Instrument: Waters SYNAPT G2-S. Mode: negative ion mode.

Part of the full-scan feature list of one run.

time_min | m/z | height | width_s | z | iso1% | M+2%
16.47 | 383.145 | 5.5e2 | 367 | - | - | -
16.47 | 367.286 | 5.5e2 | 254 | - | - | -
16.47 | 310.150 | 5.4e2 | 32 | - | - | -
16.52 | 745.711 | 1.4e3 | 20 | - | - | -
16.52 | 771.725 | 1.1e3 | 14 | - | - | -
16.52 | 876.806 | 8.4e2 | 17 | - | - | -
16.52 | 223.134 | 6.1e2 | 58 | - | - | -
16.57 | 271.228 | 2.5e3 | 235 | - | - | -
16.57 | 204.970 | 2.4e3 | 221 | - | - | -
16.57 | 116.928 | 2.3e3 | 364 | - | - | -
16.57 | 274.982 | 1.6e3 | 200 | - | - | -
16.57 | 922.846 | 1.3e3 | 12 | - | - | -
16.57 | 569.339 | 1.1e3 | 79 | 1 | 58 | -
16.57 | 167.107 | 7.6e2 | 206 | - | - | -
16.57 | 616.355 | 7.1e2 | 145 | 1 | 63 | -
16.57 | 253.145 | 6.7e2 | 276 | - | - | -
16.57 | 571.347 | 5.9e2 | 142 | - | - | -
16.57 | 847.675 | 5.8e2 | 99 | - | - | -
16.57 | 93.046 | 5.7e2 | 32 | - | - | -
16.57 | 960.863 | 5.6e2 | 18 | - | - | -
16.57 | 257.212 | 5.4e2 | 206 | - | - | -
16.57 | 377.161 | 5.4e2 | 213 | - | - | -
16.57 | 269.176 | 5.2e2 | 279 | - | - | -
16.57 | 536.886 | 5.1e2 | 122 | - | - | -
16.63 | 100.933 | 4.9e3 | 364 | - | - | -
16.63 | 966.872 | 2.6e3 | 12 | 1 | 63 | -
16.63 | 715.475 | 1.8e3 | 372 | - | - | -
16.63 | 992.891 | 1.6e3 | 9 | - | - | -
16.63 | 956.847 | 1.6e3 | 9 | - | - | -
16.63 | 982.863 | 1.2e3 | 18 | 1 | 77 | -
16.63 | 949.868 | 1.1e3 | 12 | - | - | -
16.63 | 544.315 | 1.0e3 | 73 | - | - | -
16.63 | 281.176 | 9.5e2 | 212 | - | - | -
16.63 | 920.833 | 9.1e2 | 35 | - | - | -
16.63 | 473.308 | 6.5e2 | 305 | - | - | -
16.63 | 765.582 | 6.2e2 | 32 | - | - | -
16.63 | 613.398 | 6.2e2 | 200 | - | - | -
16.63 | 360.975 | 5.5e2 | 232 | - | - | -
16.63 | 327.219 | 5.2e2 | 32 | - | - | -
16.63 | 405.268 | 5.1e2 | 82 | - | - | -
16.68 | 115.921 | 8.0e3 | 367 | - | - | -
16.68 | 713.476 | 4.8e3 | 350 | - | - | -
16.68 | 242.177 | 2.5e3 | 364 | - | - | -
16.68 | 236.908 | 2.3e3 | 203 | - | - | -
16.68 | 309.146 | 2.2e3 | 341 | - | - | -
16.68 | 785.742 | 2.1e3 | 12 | - | - | -
16.68 | 980.683 | 1.2e3 | 93 | - | - | -
16.68 | 152.978 | 1.1e3 | 232 | - | - | -
16.68 | 401.125 | 8.9e2 | 218 | - | - | -
16.68 | 974.876 | 8.5e2 | 32 | - | - | -
16.68 | 101.933 | 8.2e2 | 245 | - | - | -
16.68 | 285.207 | 7.6e2 | 367 | - | - | -
16.68 | 946.849 | 7.4e2 | 29 | - | - | -
16.68 | 457.319 | 6.6e2 | 166 | - | - | -
16.68 | 269.139 | 6.6e2 | 235 | - | - | -
16.68 | 909.685 | 6.4e2 | 105 | - | - | -
16.68 | 868.639 | 5.8e2 | 55 | - | - | -
16.68 | 287.223 | 5.0e2 | 34 | - | - | -
16.73 | 808.778 | 2.6e3 | 12 | - | - | -
16.73 | 264.161 | 1.6e3 | 373 | - | - | -
16.73 | 936.863 | 1.3e3 | 9 | - | - | -
16.73 | 980.888 | 1.1e3 | 17 | - | - | -
16.73 | 937.634 | 9.5e2 | 125 | - | - | -
16.78 | 962.878 | 1.4e3 | 23 | 1 | 71 | -
16.78 | 867.636 | 8.6e2 | 110 | 1 | 58 | -
16.78 | 491.342 | 5.6e2 | 174 | - | - | -
16.83 | 277.145 | 1.4e3 | 229 | - | - | -
16.83 | 904.839 | 1.4e3 | 23 | - | - | -
16.83 | 335.224 | 1.1e3 | 270 | - | - | -
16.83 | 211.098 | 1.0e3 | 174 | - | - | -
16.83 | 938.636 | 9.5e2 | 84 | - | - | -
16.83 | 135.971 | 9.4e2 | 200 | - | - | -
16.83 | 129.976 | 9.3e2 | 222 | - | - | -
16.83 | 187.098 | 8.9e2 | 271 | - | - | -
16.83 | 952.856 | 8.8e2 | 20 | - | - | -
16.83 | 325.166 | 7.6e2 | 311 | - | - | -
16.83 | 333.208 | 6.5e2 | 221 | - | - | -
16.83 | 327.256 | 6.3e2 | 159 | - | - | -
16.83 | 243.197 | 5.7e2 | 209 | - | - | -
16.83 | 323.189 | 5.4e2 | 367 | - | - | -
16.83 | 180.077 | 5.2e2 | 64 | - | - | -
16.83 | 509.149 | 5.2e2 | 174 | - | - | -
16.88 | 293.177 | 2.1e4 | 305 | 1 | 18 | 3
16.88 | 877.667 | 7.3e3 | 101 | 1 | 69 | 36
16.88 | 309.172 | 7.0e3 | 347 | - | - | -
16.88 | 236.105 | 4.1e3 | 213 | 1 | 22 | -
16.88 | 221.155 | 2.9e3 | 203 | - | - | -
16.88 | 723.505 | 2.8e3 | 76 | 1 | 34 | -
16.88 | 921.717 | 2.5e3 | 92 | 1 | 39 | -
16.88 | 950.880 | 2.4e3 | 14 | - | - | -
16.88 | 987.795 | 2.4e3 | 124 | - | - | -
16.88 | 948.865 | 2.1e3 | 14 | - | - | -
16.88 | 196.025 | 1.9e3 | 238 | - | - | -
16.88 | 361.166 | 1.7e3 | 177 | - | - | -
16.88 | 831.661 | 1.6e3 | 90 | 1 | 74 | -
16.88 | 938.836 | 1.5e3 | 29 | - | - | -
16.88 | 297.244 | 1.4e3 | 366 | - | - | -
16.88 | 220.147 | 1.3e3 | 187 | - | - | -
16.88 | 874.711 | 1.3e3 | 87 | 1 | 60 | -
16.88 | 994.902 | 1.3e3 | 26 | - | - | -
